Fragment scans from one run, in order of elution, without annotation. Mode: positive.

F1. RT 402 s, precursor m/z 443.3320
m/z,intensità
80.9490,0.09
93.0710,0.06
157.1220,0.08
243.2837,0.09
321.2350,0.06
325.2676,0.07
347.9962,0.08
415.6556,0.08
425.2720,0.09
443.3319,1.00

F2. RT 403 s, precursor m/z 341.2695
m/z,intensità
86.0622,0.05
149.1339,0.06
151.1441,0.06
191.0683,0.08
196.8601,0.05
197.1505,0.08
239.1091,0.08
323.2363,0.05
339.2386,0.14
341.2650,1.00

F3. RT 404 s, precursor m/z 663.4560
m/z,intensità
212.1420,0.07
285.2058,0.05
321.2407,0.05
376.7708,0.05
439.2118,0.06
495.2631,0.11
551.3290,0.08
592.6604,0.05
652.0139,0.05
663.4648,1.00

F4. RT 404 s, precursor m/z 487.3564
m/z,intensità
89.0587,0.07
99.0714,0.10
136.0051,0.09
142.9375,0.09
258.0927,0.07
404.2312,0.06
404.8063,0.07
459.3397,0.07
471.0470,0.05
487.3597,1.00

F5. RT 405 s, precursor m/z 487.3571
m/z,intensità
166.0915,0.07
202.0555,0.08
209.9497,0.09
268.9447,0.07
367.2771,0.08
420.2500,0.06
427.2760,0.06
466.6659,0.07
471.0834,0.07
487.3599,1.00

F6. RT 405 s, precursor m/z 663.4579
m/z,intensità
91.0538,0.05
126.0562,0.07
171.0126,0.07
342.9873,0.06
426.2562,0.05
495.2668,0.11
552.3266,0.04
627.4117,0.04
660.5419,0.11
663.4665,1.00

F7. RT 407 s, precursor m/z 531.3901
m/z,intensità
139.9799,0.03
168.0356,0.03
170.0394,0.03
231.1184,0.02
242.2803,0.05
247.0163,0.04
386.1322,0.02
448.3927,0.02
499.8084,0.03
531.3871,1.00

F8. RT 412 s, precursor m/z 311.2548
m/z,intensità
238.2260,0.06
291.1963,0.05
293.2622,0.07
303.0964,0.05
309.1225,0.14
309.2489,0.06
311.2555,1.00

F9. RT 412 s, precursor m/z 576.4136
m/z,intensità
152.1112,0.25
155.0093,0.16
213.9314,0.17
309.0972,0.18
374.2129,0.18
492.9831,0.18
529.3708,0.15
574.4028,0.36
574.5332,0.21
576.4111,1.00

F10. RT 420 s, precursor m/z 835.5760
m/z,intensità
140.9729,0.09
213.1572,0.10
233.1729,0.09
270.1815,0.11
300.0762,0.08
647.8088,0.10
673.6843,0.09
764.9189,0.10
788.0495,0.08
835.5741,1.00

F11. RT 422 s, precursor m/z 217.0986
m/z,intensità
143.0597,0.09
168.0495,0.07
170.1602,0.09
172.0864,0.06
173.0965,0.08
176.0868,0.07
202.0698,0.06
217.1023,1.00

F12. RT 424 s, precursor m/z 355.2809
m/z,intensità
77.0052,0.19
95.0165,0.14
107.0508,0.13
131.0881,0.18
196.2116,0.08
331.3029,0.96
332.3078,0.28
333.7769,0.09
351.3460,0.08
355.2841,1.00

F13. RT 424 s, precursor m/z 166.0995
m/z,intensità
80.9468,0.04
84.0458,0.05
95.0823,0.04
102.9679,0.03
124.0872,0.52
125.0856,0.10
166.0976,1.00

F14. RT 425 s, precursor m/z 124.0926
m/z,intensità
84.0447,1.00
107.0592,0.84

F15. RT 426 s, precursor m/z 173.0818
m/z,intensità
125.9674,0.22
130.0603,1.00
158.0157,0.12
167.9492,0.24

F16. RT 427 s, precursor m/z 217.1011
m/z,intensità
110.0740,0.79
115.0349,0.58
159.0896,0.53
161.0984,0.89
175.1007,0.42
176.0953,0.89
177.1429,0.74
215.0856,1.00

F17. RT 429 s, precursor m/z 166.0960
m/z,intensità
83.0531,0.08
122.0793,0.05
123.0883,0.08
124.0880,0.99
125.0716,0.08
125.0912,0.24
141.9495,0.10
150.0667,0.08
157.9500,0.06
166.0976,1.00

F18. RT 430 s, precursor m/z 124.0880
m/z,intensità
79.0340,0.03
124.0867,1.00

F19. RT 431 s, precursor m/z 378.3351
m/z,intensità
135.0817,0.05
187.1114,0.07
231.0881,0.06
233.0846,0.10
239.1559,0.08
283.7888,0.10
293.0045,0.06
296.1390,0.07
369.1608,0.10
378.3309,1.00

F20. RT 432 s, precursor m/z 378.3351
m/z,intensità
117.0374,0.07
147.0809,0.09
227.1944,0.05
228.2118,0.11
323.0061,0.10
378.3302,1.00

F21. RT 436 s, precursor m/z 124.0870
m/z,intensità
123.0918,0.11
124.0413,0.05
124.0868,1.00

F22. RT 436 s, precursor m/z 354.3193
m/z,intensità
75.0267,0.21
95.0153,0.22
117.0748,0.16
131.0904,0.37
147.0739,0.21
313.2932,0.35
314.2979,0.16
331.3039,1.00
332.3094,0.28
338.3407,0.32

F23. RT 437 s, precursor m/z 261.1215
m/z,intensità
125.0847,0.94
165.0116,0.73
176.1452,0.73
185.0434,1.00
199.0740,0.67
243.1691,0.58
248.8322,0.76

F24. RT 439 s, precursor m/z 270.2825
m/z,intensità
84.0890,0.05
85.0633,0.05
99.0428,0.12
109.1029,0.09
113.0947,0.08
177.1674,0.07
226.2190,0.06
227.2561,0.05
229.8919,0.07
270.2790,1.00

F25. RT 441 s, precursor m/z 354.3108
m/z,intensità
95.0172,0.09
127.0951,0.11
131.0886,0.18
147.0839,0.11
313.2930,0.36
314.3006,0.11
331.3003,1.00
332.3079,0.27
333.3099,0.10
349.3133,0.19

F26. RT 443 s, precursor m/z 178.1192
m/z,intensità
119.0510,1.00
121.0734,0.18
146.0722,0.16
149.0767,0.18
149.0942,0.27

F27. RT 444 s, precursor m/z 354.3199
m/z,intensità
75.0251,0.11
93.0361,0.11
95.0156,0.25
131.0934,0.17
147.0845,0.10
313.2946,0.22
331.3041,1.00
332.3006,0.23
338.3391,0.17
354.3196,0.45

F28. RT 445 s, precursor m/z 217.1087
m/z,intensità
136.0433,1.00
143.0107,1.00

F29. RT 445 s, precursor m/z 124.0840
m/z,intensità
84.0452,0.02
124.0872,1.00

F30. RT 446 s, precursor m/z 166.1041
m/z,intensità
83.0601,0.05
85.0396,0.12
124.0870,1.00
125.0695,0.08
125.0897,0.05
140.0918,0.05
150.0270,0.04
150.0656,0.06

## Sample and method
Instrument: maXis
Study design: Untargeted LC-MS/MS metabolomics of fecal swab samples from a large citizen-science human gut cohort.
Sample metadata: run type: blank
Study: AmericanGut3K dataset
Accession: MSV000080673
